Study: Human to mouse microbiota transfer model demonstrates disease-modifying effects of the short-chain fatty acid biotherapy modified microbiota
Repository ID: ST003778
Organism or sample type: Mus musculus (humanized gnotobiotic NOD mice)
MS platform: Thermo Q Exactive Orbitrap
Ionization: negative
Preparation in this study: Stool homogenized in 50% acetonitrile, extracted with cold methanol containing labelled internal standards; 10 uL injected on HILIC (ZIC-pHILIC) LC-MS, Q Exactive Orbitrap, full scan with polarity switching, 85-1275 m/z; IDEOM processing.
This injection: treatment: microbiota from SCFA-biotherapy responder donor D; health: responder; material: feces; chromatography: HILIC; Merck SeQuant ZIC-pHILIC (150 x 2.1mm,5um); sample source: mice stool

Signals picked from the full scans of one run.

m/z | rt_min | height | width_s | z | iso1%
164.0115 | 14.30 | 8.4e5 | 15 | - | -
96.9697 | 14.31 | 1.6e6 | 22 | - | -
344.0056 | 14.31 | 6.3e5 | 14 | - | -
215.0672 | 14.31 | 4.8e5 | 43 | - | -
428.1670 | 14.31 | 4.3e5 | 19 | - | -
218.0669 | 14.33 | 2.7e6 | 48 | 1 | 11
267.1349 | 14.33 | 3.5e5 | 20 | - | -
178.0720 | 14.33 | 2.8e5 | 30 | - | -
85.0291 | 14.34 | 5.7e5 | 21 | - | -
464.2143 | 14.34 | 3.6e5 | 20 | - | -
417.1148 | 14.34 | 3.2e5 | 15 | - | -
196.0284 | 14.36 | 2.4e6 | 27 | 1 | 7
293.0997 | 14.36 | 7.9e5 | 16 | - | -
170.0458 | 14.36 | 6.6e5 | 31 | - | -
175.0611 | 14.36 | 6.5e5 | 38 | - | -
401.1196 | 14.36 | 6.5e5 | 16 | - | -
250.0388 | 14.36 | 4.7e5 | 27 | - | -
201.1245 | 14.36 | 3.7e5 | 20 | - | -
259.0708 | 14.36 | 3.2e5 | 14 | - | -
342.1127 | 14.37 | 4.1e5 | 15 | - | -
146.0613 | 14.37 | 3.9e5 | 26 | - | -
289.0510 | 14.37 | 3.8e5 | 38 | - | -
237.0072 | 14.37 | 2.9e5 | 21 | - | -
144.0666 | 14.39 | 1.4e6 | 42 | - | -
274.1283 | 14.39 | 7.5e5 | 19 | - | -
146.0269 | 14.39 | 5.2e5 | 18 | - | -
182.0570 | 14.39 | 5.0e5 | 16 | - | -
449.1295 | 14.39 | 3.0e5 | 41 | - | -
414.1613 | 14.40 | 3.8e5 | 26 | - | -
288.0720 | 14.40 | 3.7e5 | 30 | - | -
368.1569 | 14.40 | 3.5e5 | 22 | - | -
244.0142 | 14.40 | 2.9e5 | 22 | - | -
332.1460 | 14.42 | 8.0e5 | 17 | 1 | 22
382.1977 | 14.42 | 3.6e5 | 24 | - | -
138.0672 | 14.42 | 2.9e5 | 15 | - | -
196.0540 | 14.43 | 1.9e6 | 27 | 1 | 24
336.0728 | 14.43 | 5.5e5 | 38 | - | -
222.0408 | 14.43 | 4.5e5 | 44 | - | -
254.0782 | 14.43 | 3.9e5 | 26 | - | -
417.1509 | 14.43 | 2.9e5 | 16 | - | -
470.1461 | 14.45 | 3.7e5 | 19 | - | -
157.0618 | 14.45 | 3.2e5 | 17 | - | -
188.0740 | 14.46 | 4.1e5 | 14 | - | -
258.1093 | 14.46 | 3.0e5 | 22 | - | -
161.0240 | 14.46 | 2.9e5 | 16 | - | -
190.0610 | 14.48 | 5.5e5 | 18 | - | -
171.0299 | 14.48 | 4.6e5 | 26 | - | -
267.0292 | 14.48 | 4.5e5 | 16 | - | -
123.0613 | 14.48 | 4.4e5 | 18 | - | -
383.0992 | 14.48 | 3.7e5 | 8 | - | -
341.1089 | 14.49 | 2.5e6 | 47 | - | -
206.0570 | 14.49 | 1.3e6 | 35 | - | -
244.0824 | 14.49 | 9.3e5 | 27 | - | -
249.0973 | 14.49 | 6.3e5 | 16 | - | -
187.0247 | 14.49 | 5.9e5 | 19 | - | -
323.0561 | 14.49 | 4.2e5 | 20 | - | -
277.1402 | 14.49 | 3.8e5 | 16 | - | -
278.0338 | 14.49 | 2.9e5 | 17 | - | -
165.0192 | 14.51 | 2.6e6 | 20 | 1 | 12
173.0454 | 14.51 | 6.2e5 | 56 | - | -
232.0282 | 14.51 | 3.6e5 | 20 | - | -
236.0345 | 14.51 | 2.8e5 | 13 | - | -
255.0517 | 14.52 | 1.4e6 | 75 | - | -
238.0389 | 14.52 | 1.3e6 | 20 | - | -
217.0291 | 14.52 | 1.2e6 | 15 | - | -
256.0938 | 14.52 | 9.4e5 | 24 | - | -
286.0589 | 14.52 | 7.7e5 | 36 | - | -
374.1559 | 14.52 | 4.2e5 | 19 | - | -
215.1148 | 14.52 | 2.8e5 | 14 | - | -
362.1089 | 14.54 | 2.5e6 | 46 | 1 | 19
260.0770 | 14.54 | 1.4e6 | 59 | - | -
270.0613 | 14.54 | 1.1e6 | 26 | - | -
205.0716 | 14.54 | 9.4e5 | 34 | - | -
243.0619 | 14.54 | 5.3e5 | 48 | - | -
146.0238 | 14.55 | 6.8e5 | 8 | - | -
226.0833 | 14.55 | 5.6e5 | 15 | - | -
141.0167 | 14.55 | 5.3e5 | 23 | - | -
301.1045 | 14.55 | 5.0e5 | 28 | - | -
228.1187 | 14.57 | 7.5e5 | 14 | - | -
228.0512 | 14.57 | 7.3e5 | 55 | - | -
121.0294 | 14.57 | 6.3e5 | 21 | - | -
176.0446 | 14.57 | 4.3e5 | 44 | - | -
425.1676 | 14.57 | 3.4e5 | 27 | - | -
146.0686 | 14.57 | 3.2e5 | 5 | - | -
338.0882 | 14.57 | 3.0e5 | 25 | - | -
154.9985 | 14.57 | 2.9e5 | 40 | - | -
309.1088 | 14.57 | 2.9e5 | 26 | - | -
278.0881 | 14.58 | 9.8e5 | 31 | - | -
311.0558 | 14.58 | 9.5e5 | 61 | - | -
206.0669 | 14.58 | 6.2e5 | 22 | - | -
452.1405 | 14.58 | 4.3e5 | 11 | - | -
267.1099 | 14.58 | 3.1e5 | 24 | - | -
199.0611 | 14.60 | 6.8e5 | 78 | - | -
266.0881 | 14.60 | 5.0e5 | 22 | - | -
291.1561 | 14.60 | 4.5e5 | 15 | - | -
359.1194 | 14.60 | 3.5e5 | 15 | - | -
228.0990 | 14.60 | 3.0e5 | 20 | - | -
303.0179 | 14.60 | 2.9e5 | 28 | - | -
153.0172 | 14.60 | 2.9e5 | 21 | - | -
393.0491 | 14.60 | 2.8e5 | 13 | - | -
193.0352 | 14.61 | 2.9e6 | 26 | - | -
227.0230 | 14.61 | 8.6e5 | 26 | - | -
285.0285 | 14.61 | 7.1e5 | 22 | - | -
253.0566 | 14.61 | 5.0e5 | 36 | - | -
216.0351 | 14.61 | 3.3e5 | 25 | - | -
280.1042 | 14.61 | 2.9e5 | 15 | - | -
286.1060 | 14.63 | 6.1e5 | 26 | - | -
167.0349 | 14.63 | 3.1e5 | 78 | - | -
367.1053 | 14.63 | 3.1e5 | 17 | - | -
501.1449 | 14.63 | 2.7e5 | 38 | - | -
164.0717 | 14.65 | 1.4e6 | 25 | - | -
210.0401 | 14.65 | 8.3e5 | 36 | - | -
225.0073 | 14.66 | 6.8e5 | 29 | - | -
394.1729 | 14.66 | 5.4e5 | 18 | - | -
271.1291 | 14.66 | 4.9e5 | 18 | - | -
277.0560 | 14.66 | 3.4e5 | 19 | - | -
360.0932 | 14.66 | 3.0e5 | 45 | - | -
130.0621 | 14.66 | 2.8e5 | 13 | - | -
200.0563 | 14.68 | 2.7e6 | 43 | - | -
316.0671 | 14.68 | 4.0e5 | 34 | - | -
215.0229 | 14.68 | 3.9e5 | 19 | - | -
156.0665 | 14.68 | 3.6e5 | 64 | - | -
446.1775 | 14.69 | 5.0e5 | 17 | - | -
614.1919 | 14.69 | 3.0e5 | 20 | - | -
223.1088 | 14.71 | 9.9e5 | 15 | - | -
356.0983 | 14.71 | 3.8e5 | 30 | - | -
383.1561 | 14.71 | 3.4e5 | 16 | - | -
202.0832 | 14.72 | 1.4e6 | 17 | - | -
299.0408 | 14.72 | 1.0e6 | 20 | - | -
279.0176 | 14.72 | 5.0e5 | 22 | - | -
501.0952 | 14.72 | 3.4e5 | 26 | - | -
351.1405 | 14.72 | 2.9e5 | 17 | - | -
317.1350 | 14.72 | 2.8e5 | 13 | - | -
259.0822 | 14.74 | 1.3e6 | 26 | - | -
416.1195 | 14.74 | 4.2e5 | 33 | - | -
343.1245 | 14.74 | 3.4e5 | 39 | - | -
225.0404 | 14.74 | 3.2e5 | 39 | - | -
201.0880 | 14.74 | 3.2e5 | 29 | - | -
187.1086 | 14.75 | 1.7e6 | 15 | - | -
173.0567 | 14.75 | 4.7e5 | 18 | - | -
330.0989 | 14.75 | 4.2e5 | 18 | - | -
447.1738 | 14.75 | 2.8e5 | 19 | - | -
204.0511 | 14.77 | 1.3e6 | 45 | - | -
146.0263 | 14.77 | 1.2e6 | 10 | - | -
344.0976 | 14.77 | 3.5e5 | 26 | - | -
329.1110 | 14.78 | 8.0e5 | 16 | - | -
317.0864 | 14.78 | 3.6e5 | 27 | - | -
225.0614 | 14.78 | 3.5e5 | 41 | - | -
280.0485 | 14.78 | 3.5e5 | 22 | - | -
462.1819 | 14.78 | 3.0e5 | 15 | - | -
293.0332 | 14.78 | 3.0e5 | 39 | - | -
130.0509 | 14.80 | 3.1e6 | 39 | - | -
271.0573 | 14.80 | 2.2e6 | 15 | - | -
245.0776 | 14.80 | 9.5e5 | 14 | - | -
348.0911 | 14.80 | 8.0e5 | 36 | - | -
209.0453 | 14.80 | 5.3e5 | 22 | - | -
283.1048 | 14.80 | 3.6e5 | 19 | - | -
324.0934 | 14.80 | 3.1e5 | 24 | - | -
182.0459 | 14.81 | 9.5e5 | 24 | - | -
231.0511 | 14.81 | 8.8e5 | 100 | - | -
276.0724 | 14.81 | 8.6e5 | 35 | - | -
335.1459 | 14.81 | 7.6e5 | 18 | - | -
361.1249 | 14.81 | 6.5e5 | 15 | - | -
169.0309 | 14.81 | 6.3e5 | 21 | - | -
319.0664 | 14.81 | 6.3e5 | 16 | - | -
208.0202 | 14.81 | 6.1e5 | 31 | - | -
153.0554 | 14.81 | 4.2e5 | 10 | - | -
92.0474 | 14.81 | 4.1e5 | 15 | - | -
87.0085 | 14.81 | 4.1e5 | 26 | - | -
172.0614 | 14.81 | 3.7e5 | 19 | - | -
225.0991 | 14.81 | 3.0e5 | 20 | - | -
146.0228 | 14.83 | 1.6e6 | 5 | - | -
326.1091 | 14.83 | 1.5e6 | 33 | - | -
301.0526 | 14.83 | 9.0e5 | 20 | - | -
222.9915 | 14.83 | 7.3e5 | 19 | - | -
312.1197 | 14.83 | 6.2e5 | 16 | - | -
265.0829 | 14.83 | 5.1e5 | 17 | - | -
261.0281 | 14.83 | 3.5e5 | 19 | - | -
146.0578 | 14.84 | 2.3e6 | 15 | - | -
146.0364 | 14.84 | 1.7e6 | 13 | - | -
420.1340 | 14.84 | 5.7e5 | 11 | - | -
272.1249 | 14.84 | 5.7e5 | 23 | - | -
293.0990 | 14.84 | 5.4e5 | 12 | - | -
146.0713 | 14.84 | 4.0e5 | 6 | - | -
340.1248 | 14.84 | 3.6e5 | 33 | - | -
337.0779 | 14.84 | 3.3e5 | 22 | - | -
453.1722 | 14.84 | 3.1e5 | 13 | - | -
287.1245 | 14.84 | 2.8e5 | 19 | - | -
94.9805 | 14.86 | 2.8e6 | 115 | - | -
152.0595 | 14.86 | 2.0e6 | 18 | - | -
273.0613 | 14.86 | 2.0e6 | 70 | - | -
244.0458 | 14.86 | 2.0e6 | 21 | - | -
202.0032 | 14.86 | 1.8e6 | 18 | - | -
246.0615 | 14.86 | 1.6e6 | 30 | 1 | 12
300.0488 | 14.86 | 1.1e6 | 15 | - | -
331.0532 | 14.86 | 6.2e5 | 11 | - | -
287.0344 | 14.86 | 5.1e5 | 13 | - | -
204.0878 | 14.86 | 2.8e5 | 19 | - | -
325.0346 | 14.87 | 1.8e6 | 16 | 1 | 13
147.0431 | 14.87 | 1.1e6 | 17 | - | -
